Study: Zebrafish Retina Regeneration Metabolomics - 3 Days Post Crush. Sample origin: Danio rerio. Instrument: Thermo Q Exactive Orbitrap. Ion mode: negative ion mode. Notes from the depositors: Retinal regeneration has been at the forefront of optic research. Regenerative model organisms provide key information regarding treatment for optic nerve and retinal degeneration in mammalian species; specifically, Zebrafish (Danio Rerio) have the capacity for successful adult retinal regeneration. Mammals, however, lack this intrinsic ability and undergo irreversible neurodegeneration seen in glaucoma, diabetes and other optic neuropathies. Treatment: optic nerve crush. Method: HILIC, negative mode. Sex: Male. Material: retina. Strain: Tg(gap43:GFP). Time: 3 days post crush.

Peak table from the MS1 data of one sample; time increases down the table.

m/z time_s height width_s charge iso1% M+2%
253.988 542 1.6e5 15 - - -
328.028 543 1.4e6 13 1 6 7
168.077 543 6.4e5 29 1 8 -
406.006 543 2.2e5 12 1 13 -
350.861 543 2.2e5 12 1 26 -
309.132 543 1.7e5 12 - - -
274.022 543 1.5e5 10 - - -
209.998 543 1.0e5 17 - - -
271.002 544 3.5e5 146 - - -
116.926 544 2.1e5 27 - - -
137.035 544 1.7e5 18 - - -
208.934 545 1.9e6 163 - - -
210.932 545 8.0e5 162 - - -
209.934 545 2.1e5 159 1 15 35
84.008 546 5.6e5 65 - - -
369.591 547 2.4e5 6 2 30 -
575.184 547 2.1e5 5 2 38 -
605.195 547 1.5e5 7 2 61 -
135.029 550 9.4e5 7 - - -
238.870 550 2.3e5 124 - - -
237.871 550 2.0e5 115 - - -
136.107 553 7.3e5 7 - - -
156.998 553 1.7e5 132 - - -
236.992 554 6.7e5 36 1 13 -
254.949 554 4.6e5 34 - - -
236.053 554 3.2e5 36 - - -
238.981 554 2.0e5 34 1 15 -
379.005 555 3.1e5 22 1 26 29
343.038 555 2.6e5 22 1 20 27
154.065 555 1.7e5 7 - - -
242.873 555 1.2e5 103 - - -
202.026 557 1.8e6 31 1 16 2
187.010 557 5.7e5 31 1 12 16
101.023 557 3.4e5 14 - - -
239.872 558 1.2e5 107 - - -
238.990 558 1.1e5 30 - - -
283.029 559 5.4e5 38 - - -
236.871 559 1.2e5 103 - - -
201.030 559 1.0e5 26 - - -
296.074 560 1.7e5 36 - - -
359.016 560 1.4e5 58 - - -
240.871 561 3.2e5 117 - - -
234.872 561 2.1e5 117 - - -
136.107 562 7.2e5 4 - - -
204.026 563 1.3e5 32 - - -
137.035 564 1.6e5 21 - - -
656.211 564 1.4e5 6 2 55 -
135.029 565 7.8e5 13 - - -
136.107 567 7.3e5 24 - - -
282.024 567 1.0e5 27 - - -
155.059 568 3.2e5 108 - - -
240.970 571 1.4e5 82 - - -
255.881 571 1.2e5 120 - - -
101.060 572 1.3e6 111 - - -
91.029 572 3.0e5 29 - - -
137.035 572 1.6e5 10 - - -
140.011 573 2.1e6 48 - - -
273.892 573 2.7e5 141 - - -
338.989 573 2.2e5 74 - - -
101.023 575 3.3e5 5 - - -
222.015 576 1.5e5 57 - - -
84.008 581 5.6e5 143 - - -
91.029 581 3.0e5 18 - - -
141.013 582 1.1e5 38 - - -
110.071 583 1.2e5 92 - - -
158.938 586 1.9e6 27 - - -
235.954 586 7.8e5 155 - - -
257.975 586 6.2e5 130 - - -
104.024 586 2.4e5 200 - - -
83.024 586 1.3e5 186 - - -
406.006 587 1.5e5 71 - - -
313.932 590 2.9e5 120 - - -
135.029 593 6.1e5 6 - - -
97.040 598 4.4e5 176 - - -
91.029 598 2.8e5 7 - - -
101.060 599 1.2e6 6 - - -
254.959 599 1.1e5 76 - - -
136.107 600 6.7e5 17 - - -
99.008 603 1.1e5 6 - - -
101.023 604 3.1e5 6 - - -
91.029 604 2.9e5 10 - - -
135.029 605 5.2e5 19 - - -
143.107 606 1.7e6 70 - - -
156.998 607 1.3e5 13 - - -
312.052 610 2.3e5 86 - - -
156.998 610 1.2e5 6 - - -
136.107 612 6.8e5 8 - - -
136.107 615 6.2e5 6 - - -
262.990 615 1.8e5 118 - - -
101.023 617 3.0e5 10 - - -
218.006 619 5.1e5 89 - - -
221.958 619 1.0e5 103 - - -
331.114 620 1.9e5 110 1 21 -
119.024 620 1.2e5 227 - - -
91.029 624 3.1e5 9 - - -
156.998 624 1.3e5 8 - - -
232.976 626 1.5e5 121 - - -
101.060 627 1.3e6 26 - - -
97.040 627 5.1e5 14 - - -
135.029 627 3.9e5 38 - - -
122.035 627 1.8e5 213 - - -
158.938 628 1.8e6 29 - - -
109.040 628 3.8e5 240 - - -
107.024 628 3.0e5 233 - - -
236.977 631 2.1e5 197 - - -
136.107 632 6.3e5 9 - - -
219.007 634 1.1e5 80 - - -
236.065 636 6.2e5 144 - - -
299.007 639 4.6e5 80 - - -
136.107 640 6.5e5 7 - - -
101.023 640 3.1e5 10 - - -
374.993 641 1.4e5 73 - - -
316.979 643 1.2e5 91 - - -
178.062 643 1.1e5 209 - - -
381.010 646 1.1e5 74 - - -
101.023 647 2.9e5 9 - - -
202.987 648 3.2e5 89 - - -
220.996 649 1.8e5 87 - - -
393.964 649 9.9e4 73 - - -
136.107 650 6.2e5 15 - - -
242.080 651 6.4e5 74 - - -
168.043 651 2.9e5 75 - - -
158.938 653 1.9e6 30 - - -
91.029 653 3.4e5 50 - - -
101.023 653 3.0e5 4 - - -
127.000 654 6.7e5 216 1 4 -
121.040 654 3.2e5 209 - - -
104.024 654 2.6e5 77 - - -
239.040 654 1.6e5 77 - - -
108.019 654 1.1e5 222 - - -
118.040 655 1.9e5 339 - - -
335.952 656 1.6e5 120 - - -
156.998 656 1.2e5 13 - - -
101.023 657 2.8e5 7 - - -
130.040 657 1.3e5 228 - - -
223.020 659 2.9e5 121 - - -
156.998 659 1.3e5 8 - - -
97.040 660 5.3e5 54 - - -
317.977 660 2.2e5 104 - - -
136.107 663 5.6e5 13 - - -
68.013 663 1.3e5 195 - - -
146.965 667 7.8e5 32 - - -
288.910 667 1.9e5 133 - - -
286.913 670 4.3e5 134 - - -
101.060 671 1.4e6 27 - - -
529.464 672 3.7e5 10 1 47 8
236.953 673 3.3e5 57 - - -
271.941 675 3.6e5 109 - - -
136.107 677 4.9e5 9 - - -
289.897 677 2.3e5 41 - - -
288.900 678 1.1e5 40 - - -
192.911 682 3.7e5 38 - - -
274.881 682 1.6e5 41 - - -
368.872 682 1.6e5 35 - - -
99.925 683 1.8e5 6 - - -
196.904 685 1.4e5 26 - - -
272.884 686 1.8e6 32 - - -
195.906 686 1.1e6 36 1 12 3
350.861 686 4.3e5 29 1 29 20
273.884 686 3.8e5 30 - - -
134.894 686 3.6e5 5 - - -
290.894 686 2.9e5 43 1 24 -
196.902 686 2.4e5 35 1 15 -
270.889 686 1.1e5 28 - - -
254.961 689 2.2e5 81 - - -
101.060 692 1.7e6 22 - - -
374.895 692 3.1e5 47 1 23 -
312.907 692 1.2e5 40 - - -
234.922 693 4.6e5 59 - - -
234.929 693 1.0e5 60 - - -
434.862 695 3.9e5 43 1 28 19
392.906 695 2.4e5 50 - - -
101.060 696 1.8e6 9 - - -
292.892 696 1.7e6 45 - - -
294.889 696 2.2e5 42 - - -
512.840 696 1.9e5 25 1 34 25
572.807 696 1.2e5 20 1 47 -
143.107 697 1.9e6 73 - - -
311.902 697 7.8e5 46 - - -
370.870 697 6.8e5 35 1 26 17
129.091 697 4.4e5 348 - - -
238.836 697 1.4e5 31 - - -
470.829 697 1.0e5 35 - - -
134.894 700 6.5e5 12 - - -
293.892 700 3.6e5 43 - - -
294.832 700 2.7e5 15 1 25 -
312.899 701 5.3e5 46 - - -
334.939 701 1.8e5 35 1 22 -
118.926 702 1.8e6 22 - - -
174.954 702 1.6e5 4 - - -
370.924 704 2.1e5 48 1 24 -
118.926 707 2.0e6 5 - - -
138.019 707 3.1e5 373 - - -
174.954 707 1.8e5 26 - - -
156.944 708 1.9e6 9 - - -
99.925 709 6.3e5 15 - - -
130.956 709 2.3e5 49 - - -
233.924 710 7.4e5 63 - - -
156.998 710 4.0e5 47 - - -
136.990 710 3.8e5 27 - - -
310.957 710 1.7e5 47 - - -
292.947 711 1.1e6 53 - - -
314.928 711 5.0e5 73 - - -
256.962 711 3.3e5 47 - - -
351.222 711 2.8e5 86 1 20 15
379.253 711 2.6e5 68 - - -
158.943 711 2.6e5 7 - - -
144.045 711 1.9e5 29 - - -
293.946 711 1.8e5 50 - - -
166.014 711 1.3e5 9 - - -
196.994 711 1.2e5 70 - - -
294.943 713 1.3e5 40 - - -
143.107 714 1.8e6 27 - - -
158.935 714 3.4e5 20 - - -
121.040 715 1.0e5 18 - - -
129.055 718 5.0e5 32 - - -
99.925 720 7.5e5 13 - - -
84.008 720 4.8e5 12 - - -
138.019 720 3.3e5 17 - - -
141.923 720 1.1e5 55 - - -
134.894 723 5.1e5 7 - - -
101.023 724 3.1e5 63 - - -
154.999 724 1.2e5 25 - - -
99.925 725 7.5e5 13 - - -
191.107 727 2.7e5 109 - - -
198.931 730 2.1e5 82 - - -
207.051 731 1.6e5 74 - - -
116.914 731 1.1e5 7 - - -
84.008 733 9.2e5 14 - - -
84.008 738 1.1e6 4 - - -
99.925 738 7.4e5 4 - - -
84.008 744 1.4e6 6 - - -
134.017 744 3.0e5 43 - - -
202.906 744 1.1e5 73 - - -
99.925 745 7.6e5 15 - - -
158.942 745 3.2e5 51 - - -
134.894 747 9.8e5 14 - - -
132.923 747 3.9e5 47 - - -
133.076 747 3.7e5 68 - - -
101.023 747 3.3e5 9 - - -
156.920 748 2.6e5 63 - - -
316.780 748 1.1e5 74 - - -
129.018 749 2.5e5 18 - - -
183.934 753 9.4e5 32 - - -
223.927 753 1.6e5 57 - - -
143.107 755 1.8e6 35 - - -
132.923 755 3.4e5 4 - - -
101.023 755 3.2e5 13 - - -
183.992 756 1.0e5 63 - - -
134.894 758 8.7e5 12 - - -
129.018 758 2.3e5 10 - - -
84.008 760 1.7e6 26 - - -
132.923 761 3.9e5 8 - - -
129.018 764 2.4e5 13 - - -
101.023 765 3.2e5 5 - - -
132.923 769 3.8e5 6 - - -
101.023 770 3.3e5 4 - - -
133.076 771 3.7e5 109 1 10 -
97.971 771 1.8e5 65 - - -
183.934 773 9.4e5 14 - - -
99.925 774 7.3e5 13 - - -
243.010 774 2.1e5 83 - - -
117.932 774 1.0e5 9 - - -
84.008 776 1.7e6 9 - - -
183.934 780 9.2e5 13 - - -
134.894 781 1.6e6 7 - - -
211.000 781 1.0e5 111 - - -
172.025 784 1.3e5 117 - - -
130.956 785 4.9e5 35 - - -
143.107 791 1.7e6 53 - - -
136.891 791 6.4e5 25 - - -
130.956 791 5.9e5 20 - - -
99.925 792 7.1e5 16 - - -
134.894 795 2.1e6 15 - - -
158.944 795 1.0e5 27 - - -
158.942 800 2.8e5 8 - - -
183.934 803 8.7e5 19 - - -
136.891 805 7.9e5 6 - - -
99.925 805 7.5e5 9 - - -
130.956 814 6.2e5 9 - - -
136.891 818 7.4e5 18 - - -
202.906 821 1.0e5 12 - - -
99.925 823 6.7e5 17 - - -
136.891 826 7.2e5 9 - - -
134.894 830 1.1e6 4 - - -
130.956 832 6.5e5 25 - - -
134.046 833 4.8e5 20 - - -
134.046 838 6.1e5 9 - - -
84.008 839 1.9e6 62 - - -
101.023 839 3.4e5 69 - - -
99.925 840 6.4e5 12 - - -
130.956 843 5.7e5 4 - - -
132.923 845 4.5e5 89 - - -
134.894 847 1.8e6 6 - - -
99.925 847 6.4e5 13 - - -
134.046 851 7.0e5 7 - - -
101.023 852 3.3e5 18 - - -
136.891 853 7.8e5 16 - - -
84.008 861 1.9e6 26 - - -
99.925 861 6.4e5 6 - - -
130.956 864 6.4e5 26 - - -
99.925 867 6.6e5 19 - - -
183.934 868 9.1e5 65 - - -
84.008 873 1.9e6 7 - - -
136.891 873 6.3e5 13 - - -
136.891 878 8.0e5 18 - - -
99.925 884 6.2e5 9 - - -
84.008 890 1.9e6 20 - - -
132.923 890 4.8e5 35 - - -
133.076 890 3.6e5 22 - - -
99.925 894 6.1e5 6 - - -
130.956 895 6.6e5 20 - - -
